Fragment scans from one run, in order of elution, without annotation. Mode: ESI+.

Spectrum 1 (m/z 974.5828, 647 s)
mz, abundance
86.097, 17.4
92.023, 2.2
125.000, 9.5
184.073, 100.0
780.554, 29.5
781.560, 5.7

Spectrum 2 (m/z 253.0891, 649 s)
mz, abundance
59.061, 100.0
108.927, 28.9
116.968, 44.3
126.937, 5.3
132.963, 11.4
150.956, 2.7
168.984, 20.3
195.036, 45.6
211.031, 2.9

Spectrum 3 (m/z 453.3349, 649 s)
mz, abundance
85.101, 3.5
89.060, 12.9
92.021, 15.6
187.037, 100.0
188.040, 3.6
217.107, 3.2
259.066, 4.3
301.139, 5.2
413.266, 53.4
453.334, 85.7

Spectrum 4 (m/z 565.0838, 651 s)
mz, abundance
89.060, 4.6
116.968, 61.0
118.984, 3.7
184.856, 3.5
195.036, 100.0
268.949, 7.5
310.997, 6.1
329.007, 9.7
371.054, 68.6
372.057, 3.0

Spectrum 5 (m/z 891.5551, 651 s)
mz, abundance
86.097, 28.0
92.020, 5.8
92.025, 3.0
146.982, 28.0
184.074, 4.4
514.459, 75.3
515.463, 8.1
638.453, 32.4
697.526, 100.0
698.527, 11.5

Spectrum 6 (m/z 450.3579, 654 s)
mz, abundance
57.071, 9.4
59.061, 16.3
60.082, 100.0
71.086, 10.8
85.102, 9.4
92.019, 6.3
149.023, 23.4
150.027, 5.7
167.035, 2.3
340.394, 2.8

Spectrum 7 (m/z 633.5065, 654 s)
mz, abundance
58.066, 1.3
59.061, 2.8
92.024, 6.8
116.968, 1.7
260.135, 1.6
339.252, 9.4
351.254, 2.3
353.266, 27.6
438.503, 3.0
633.507, 100.0

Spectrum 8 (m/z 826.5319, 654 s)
mz, abundance
60.082, 4.3
81.070, 4.3
86.097, 32.1
125.000, 9.0
146.982, 21.2
184.073, 100.0
185.077, 8.4
643.472, 10.2
767.461, 4.9
826.537, 21.5

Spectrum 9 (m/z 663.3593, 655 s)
mz, abundance
92.018, 11.2
92.025, 11.4
163.848, 3.4
184.073, 10.8
217.018, 100.0
439.208, 3.5
469.329, 56.9
470.332, 6.4
495.263, 11.1
500.178, 3.2

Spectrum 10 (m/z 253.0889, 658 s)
mz, abundance
59.061, 100.0
92.025, 4.5
108.927, 40.8
116.968, 52.4
126.937, 5.9
132.963, 13.5
150.956, 4.3
168.984, 29.4
193.003, 4.7
195.036, 39.6

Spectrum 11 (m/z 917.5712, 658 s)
mz, abundance
86.097, 29.5
146.982, 25.5
184.074, 6.1
500.485, 4.0
540.476, 75.2
541.479, 10.8
664.468, 25.6
665.469, 4.0
723.541, 100.0
724.546, 17.8

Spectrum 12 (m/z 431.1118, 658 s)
mz, abundance
81.070, 2.6
92.020, 10.8
116.968, 100.0
134.979, 10.4
151.075, 3.5
152.990, 6.2
167.070, 13.2
195.036, 81.1
237.083, 70.7
237.107, 2.5

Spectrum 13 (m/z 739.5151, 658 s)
mz, abundance
71.074, 4.0
86.097, 47.0
92.019, 12.0
92.026, 4.2
162.955, 49.8
184.074, 22.3
195.036, 4.4
556.455, 4.8
680.441, 46.3
739.516, 100.0

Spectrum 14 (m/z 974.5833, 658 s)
mz, abundance
86.097, 15.3
125.000, 9.4
184.073, 100.0
780.554, 31.8
781.556, 8.1

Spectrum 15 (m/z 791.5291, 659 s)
mz, abundance
86.097, 54.1
92.024, 13.0
146.982, 34.7
184.073, 61.3
310.310, 17.4
540.476, 92.9
541.477, 18.7
664.465, 22.3
723.542, 100.0
724.541, 22.6

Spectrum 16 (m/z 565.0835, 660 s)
mz, abundance
89.060, 9.3
92.021, 4.0
116.968, 60.6
118.984, 4.1
195.036, 100.0
268.950, 7.7
310.997, 6.0
329.008, 10.6
353.044, 4.2
371.054, 75.0

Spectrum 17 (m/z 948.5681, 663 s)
mz, abundance
86.097, 18.3
125.000, 8.7
184.073, 100.0
185.076, 2.3
754.538, 23.0
755.538, 4.1

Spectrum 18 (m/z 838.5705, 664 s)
mz, abundance
60.082, 4.4
86.097, 13.1
92.022, 6.1
104.108, 3.6
125.000, 9.4
184.073, 100.0
838.575, 11.1

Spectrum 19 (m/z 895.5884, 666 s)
mz, abundance
86.097, 13.3
125.000, 7.9
184.073, 100.0
185.077, 2.1
701.559, 13.5
702.563, 2.5

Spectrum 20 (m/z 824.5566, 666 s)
mz, abundance
60.082, 3.3
86.097, 17.4
125.000, 9.2
184.073, 100.0
824.557, 11.5

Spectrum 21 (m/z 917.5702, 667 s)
mz, abundance
71.074, 3.6
86.097, 29.2
92.020, 3.2
146.982, 26.7
184.073, 5.6
540.476, 76.5
541.478, 11.5
664.469, 23.8
723.541, 100.0
724.545, 18.2

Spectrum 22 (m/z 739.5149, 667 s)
mz, abundance
71.074, 3.8
86.097, 67.1
125.000, 2.4
162.956, 42.9
184.073, 52.9
185.078, 2.4
556.449, 7.7
680.442, 48.3
681.439, 2.7
739.514, 100.0

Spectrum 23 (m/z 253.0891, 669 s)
mz, abundance
59.061, 100.0
92.025, 5.3
108.927, 55.8
116.968, 61.7
126.937, 6.2
132.963, 15.5
150.956, 7.6
168.984, 33.2
193.003, 8.6
195.036, 40.4

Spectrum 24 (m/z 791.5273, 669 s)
mz, abundance
86.097, 63.7
146.982, 39.1
184.073, 50.4
310.309, 10.4
540.474, 100.0
541.484, 18.8
664.466, 31.4
723.422, 4.3
723.540, 93.5
724.548, 18.2

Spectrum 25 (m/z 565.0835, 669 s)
mz, abundance
89.060, 7.8
116.968, 61.6
118.984, 3.5
133.086, 3.7
184.856, 3.2
195.036, 100.0
268.950, 6.1
310.997, 7.3
329.007, 8.7
371.054, 67.5

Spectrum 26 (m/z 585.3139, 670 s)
mz, abundance
92.022, 14.2
116.968, 66.9
195.036, 100.0

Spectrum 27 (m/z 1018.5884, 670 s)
mz, abundance
86.097, 15.7
92.021, 3.0
125.000, 8.9
184.073, 100.0
824.557, 32.4
825.560, 5.9

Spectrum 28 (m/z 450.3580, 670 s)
mz, abundance
57.071, 9.9
59.061, 20.6
60.082, 100.0
71.086, 12.1
73.029, 3.4
85.102, 9.2
86.105, 3.1
92.021, 2.8
149.023, 26.6
345.780, 2.7

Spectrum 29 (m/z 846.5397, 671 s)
mz, abundance
71.074, 3.7
86.097, 38.1
95.086, 3.5
125.000, 13.9
146.982, 23.9
184.073, 100.0
627.497, 22.9
628.497, 3.7
787.467, 5.2
846.535, 18.8

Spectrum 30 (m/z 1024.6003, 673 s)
mz, abundance
86.097, 17.1
92.023, 2.3
125.000, 10.8
184.073, 100.0
830.569, 31.7
831.574, 6.2

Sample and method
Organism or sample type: Homo sapiens
Instrument: Q-Exactive MS
Study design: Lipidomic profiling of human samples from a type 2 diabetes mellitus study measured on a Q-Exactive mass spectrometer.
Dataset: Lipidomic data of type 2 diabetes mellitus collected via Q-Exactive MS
